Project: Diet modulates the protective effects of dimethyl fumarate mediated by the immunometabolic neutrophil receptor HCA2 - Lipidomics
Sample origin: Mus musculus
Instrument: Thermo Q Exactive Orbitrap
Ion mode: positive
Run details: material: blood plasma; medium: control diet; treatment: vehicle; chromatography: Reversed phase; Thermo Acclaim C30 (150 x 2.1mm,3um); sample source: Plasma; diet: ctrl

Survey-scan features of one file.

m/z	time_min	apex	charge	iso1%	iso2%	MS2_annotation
1602.1805	10.34	1.0e7	1	106	55
744.5898	10.38	1.4e8	1	48	13
731.6064	10.38	8.3e7	1	46	11	SM 36:1;O2, C41H83N2O6P [M+H]+
1568.1609	10.38	4.6e7	1	106	-
820.6212	10.38	2.4e7	1	51	14
834.5351	10.38	1.4e7	1	50	-
834.6838	10.38	1.4e7	1	49	-
629.5497	10.38	1.1e7	1	43	-
1590.1420	10.38	1.1e7	1	124	90
1578.1819	10.38	1.0e7	1	108	58
734.5695	10.45	6.6e8	1	45	11
756.5510	10.45	2.8e7	1	46	-
771.6074	10.45	2.4e7	-	-	-
1594.1766	10.51	6.0e7	1	103	-
1494.1459	10.51	3.9e7	1	97	47
1616.1584	10.51	1.6e7	1	106	62
627.5345	10.51	1.1e7	1	43	-
1516.1262	10.51	9.6e6	1	91	77
760.5134	10.57	2.4e7	1	40	-
760.6430	10.57	1.4e7	-	-	-
760.5854	10.63	3.5e9	1	47	12
1520.1625	10.63	3.2e8	1	93	46
782.5655	10.63	1.2e8	1	47	-	C42H82NNaO8P+
1542.1428	10.63	6.3e7	1	116	55
2302.7240	10.63	2.4e7	1	69	-
1922.9352	10.63	1.9e7	-	-	-
1542.6457	10.63	1.8e7	1	68	-
1922.4332	10.63	1.8e7	-	-	-
1162.3563	10.63	1.3e7	2	144	-
2301.7211	10.63	1.1e7	-	-	-
1546.1759	10.68	4.5e7	1	92	47
1592.1580	10.73	2.7e7	1	108	-
684.2029	10.73	2.3e7	1	67	45
808.5828	10.73	2.1e7	-	-	-
783.6366	10.73	1.5e7	1	45	-	C45H87N2O6P [M+H]+
1570.1769	10.80	1.2e8	1	93	49
792.5553	10.80	1.0e7	1	64	-	C45H79NO8P+
810.6010	10.85	5.3e9	1	51	15	C46H84NO8P [M+H]+
1620.1937	10.85	5.4e8	1	103	54
1631.6836	10.85	1.8e7	1	66	14
2427.7635	10.85	1.4e7	1	74	105
2440.7705	10.85	9.7e6	-	-	-
1642.1741	10.91	5.0e7	1	114	70
1632.1860	10.91	1.7e7	1	49	8
1642.6759	10.91	1.6e7	1	81	34
2441.2751	10.91	1.2e7	1	95	61
2451.7698	10.91	1.1e7	2	149	-
1237.3786	10.91	1.0e7	2	161	-
836.6143	10.96	1.8e8	1	52	17
832.5805	10.96	1.0e8	1	53	-	C46H84NO8P [M+Na]+
1618.1748	11.01	2.3e7	1	98	-
1225.8814	11.01	9.6e6	2	87	-
1596.1903	11.06	1.6e8	1	91	64
814.6160	11.06	2.6e7	-	-	-
809.6521	11.06	2.3e7	-	-	-
2404.7700	11.06	1.4e7	1	103	69
1546.1790	11.06	1.2e7	1	99	45
634.5401	11.06	1.1e7	1	58	-
1607.1818	11.06	9.9e6	1	76	-
2394.2771	11.11	1.3e7	-	-	-
786.6014	11.16	6.8e9	1	49	13	C44H85NO8P+
1572.1944	11.16	8.9e8	1	96	50
2357.7891	11.16	1.7e7	1	196	-
2358.2874	11.16	1.3e7	2	254	-
2379.7709	11.19	1.8e7	2	147	-
1594.1752	11.29	5.9e7	1	118	-
1554.1468	11.29	3.1e7	1	94	53
818.6033	11.29	2.1e7	1	49	-
1594.6748	11.29	2.0e7	1	76	-
768.5555	11.33	4.6e7	1	48	12
627.5343	11.33	1.7e7	1	42	-
1201.3807	11.33	1.4e7	2	136	-
808.5817	11.39	1.4e8	1	48	-
876.5699	11.44	2.0e7	1	46	15
848.6163	11.50	1.6e7	1	57	15	C49H86NO8P [M+H]+
832.5815	11.50	1.0e7	1	48	-	C46H84NO8P [M+Na]+
718.5753	11.55	1.4e7	1	46	-	C40H80NO7P [M+H]+
796.6216	11.60	5.6e7	1	50	13
748.5863	11.60	9.9e6	1	51	11	C41H82NO8P [M+H]+
822.6354	11.66	3.3e7	1	53	11
744.5552	11.66	3.3e7	1	47	13
862.6318	11.66	1.5e7	1	54	-	PC 42:6, C50H88NO8P [M+H]+
603.5351	11.66	1.5e7	1	42	-
836.6147	11.70	1.2e8	1	52	19
858.5982	11.70	1.7e7	1	53	20
744.5905	11.70	1.2e7	1	45	-
812.6172	11.77	7.0e8	1	52	15	C46H86NO8P [M+H]+
834.5977	11.77	9.2e7	1	50	-
774.6019	11.77	5.1e7	1	48	12
820.6208	11.77	4.6e7	1	54	-
1624.2264	11.77	1.4e7	1	102	56
1646.2073	11.77	1.3e7	1	100	83
776.5600	11.82	4.1e7	1	48	13	C45H79NO7P+
902.5859	11.82	1.4e7	1	51	15
720.5911	11.93	1.2e8	1	44	11
794.6066	11.93	2.1e7	1	54	-	PC O-38:5, C46H84NO7P [M+H]+
742.5733	11.97	1.9e7	1	43	-
746.6070	12.02	1.4e8	1	46	12
824.6161	12.07	5.9e7	1	53	16	C47H86NO8P [M+H]+
768.5888	12.07	2.4e7	1	46	-
846.5985	12.07	1.0e7	1	55	-	C47H86NNaO8P+
778.5761	12.25	2.7e7	1	49	13	C45H81NO7P+
665.5124	12.29	1.8e7	1	44	10
800.6168	12.42	1.7e8	1	51	14	C45H86NO8P [M+H]+
796.6224	12.42	1.1e8	1	50	14
838.6314	12.42	6.3e7	1	51	17
1482.9057	12.42	4.5e7	1	84	39
822.5980	12.42	3.1e7	1	48	-	C45H86NNaO8P+
752.5597	12.42	2.8e7	1	50	13
1499.9320	12.42	2.1e7	1	86	41
1504.8864	12.42	2.1e7	1	85	39
818.6030	12.42	2.0e7	1	55	-
860.6137	12.42	1.2e7	1	53	-
758.2230	12.53	7.8e7	1	73	61
785.6537	12.62	3.0e7	1	50	14	C45H90N2O6P+
1478.8709	12.67	1.2e7	1	79	36
862.6312	12.67	1.1e7	1	54	-
615.4959	12.71	5.3e7	1	42	9
1456.8899	12.71	2.9e7	1	78	36
1473.9163	12.71	1.2e7	1	78	37
762.6015	12.76	1.9e8	1	47	13	C42H85NO8P+
784.5833	12.76	3.7e7	1	47	-	C42H84NNaO8P+
759.6384	12.76	3.0e7	1	46	11	SM 38:1;O2, C43H87N2O6P [M+H]+
575.5034	12.76	1.3e7	1	40	8	C37H68O5 [M+H-H2O]+
794.6025	12.76	1.2e7	1	49	-
610.5408	12.76	1.1e7	1	43	11
772.6220	12.81	6.0e7	1	50	13	C44H87NO7P+
641.5113	12.81	4.7e7	1	42	10
1403.1049	12.81	1.1e7	1	90	42
728.5592	12.81	1.0e7	1	40	10	C41H79NO7P+
810.5976	12.86	1.6e8	1	51	-	C44H86NNaO8P+
1429.1201	12.86	2.6e7	1	91	44
636.5561	12.86	2.6e7	1	43	12
601.5186	12.86	2.2e7	1	47	9
754.5750	12.86	2.0e7	1	44	13
788.6171	12.90	1.0e9	1	49	13	C44H86NO8P [M+H]+
1576.2246	12.90	2.9e7	1	99	50
878.5856	12.90	1.6e7	1	50	15
811.6673	12.96	2.8e8	1	52	14	C47H92N2O6P+
833.6495	12.96	6.0e7	1	52	14	C47H91N2O6P [M+Na]+
1598.2065	12.96	2.1e7	1	88	40
1621.2607	12.96	1.4e7	1	108	47
814.6325	13.27	8.0e7	1	51	15	C46H88NO8P [M+H]+
785.6550	13.27	3.8e7	1	49	13	C45H90N2O6P+
838.6314	13.27	3.2e7	1	54	20
836.6142	13.27	1.9e7	1	52	-
807.6360	13.27	1.2e7	1	49	12	C45H89N2NaO6P+
610.5402	13.34	5.9e7	1	39	8
1198.0922	13.34	1.6e7	1	73	30
570.5476	13.34	1.3e7	1	42	8
799.6711	13.84	2.9e7	1	50	15	C46H92N2O6P+
1470.9084	13.84	1.4e7	1	81	37
832.2411	14.29	3.4e7	1	81	70
848.6521	14.29	1.5e7	1	56	-	PC O-42:6, C50H90NO7P [M+H]+
548.5033	14.42	3.1e8	1	40	8
475.4140	14.42	6.6e7	1	34	6
553.4576	14.42	5.6e7	1	38	8
419.3511	14.42	3.0e7	1	31	5	C27H47O3+
782.6045	14.42	1.1e7	1	47	13
799.6681	14.52	2.4e7	1	50	13	SM 41:2;O2, C46H91N2O6P [M+H]+
617.5108	14.56	3.8e7	1	42	9	C37H70O5 [M+Na]+
806.6048	14.61	1.8e7	1	54	14
643.5264	14.64	5.6e7	1	44	10
603.5340	14.64	1.5e7	1	43	9	C39H72O5 [M+H-H2O]+
638.5716	14.64	1.2e7	1	44	10	DG 36:2, C39H72O5 [M+NH4]+
774.6360	14.69	1.3e7	1	49	12	C44H89NO7P+
850.6661	14.69	1.1e7	1	51	-	PC O-42:5, C50H92NO7P [M+H]+
780.5888	14.74	1.4e7	1	47	-	C45H83NO7P+
835.6636	14.79	1.9e8	1	54	15	C47H93N2O6P [M+Na]+
1648.3400	14.79	5.5e7	1	111	58
824.6500	14.79	4.3e7	1	53	23	C48H90NO7P [M+H]+
1626.3591	14.79	2.8e7	1	110	59
903.6520	14.79	1.5e7	1	53	15
813.6836	14.84	1.0e9	1	53	15
1484.9171	14.84	2.5e7	1	85	39
1501.9438	14.84	1.4e7	1	76	37
1242.0022	14.84	9.9e6	2	149	-
772.2730	14.96	1.6e7	1	71	61
790.6316	15.01	3.7e7	1	46	13	PC 36:0, C44H88NO8P [M+H]+
816.6463	15.01	2.0e7	1	49	15	PC 38:1, C46H90NO8P [M+H]+
787.6692	15.11	2.0e8	1	50	14
809.6503	15.11	6.1e7	1	50	13
782.6065	15.11	2.0e7	1	47	12
800.6524	15.15	2.3e7	1	53	15
832.6630	15.20	2.7e7	1	54	16
792.6714	15.20	1.2e7	1	53	17
806.6491	15.42	1.6e7	1	50	14
835.6665	15.51	1.1e7	1	52	29	C47H93N2NaO6P+
814.6882	15.54	2.3e7	1	57	20
647.4598	15.61	2.4e7	1	46	11
823.6661	15.98	3.0e7	1	50	14
801.6854	16.03	1.0e8	1	52	14
846.2932	16.11	2.1e7	1	81	73
670.6110	16.52	2.9e7	1	47	11
630.6185	16.52	1.4e7	1	49	11	Cer 42:2;O2, C42H81NO3 [M+H-H2O]+
644.5941	16.72	1.1e7	1	43	9
815.6995	16.75	2.3e8	1	52	15	C47H96N2O6P+
837.6799	16.75	6.8e7	1	56	15
905.6681	16.75	1.1e7	1	51	14
834.6782	16.91	1.7e7	1	53	15
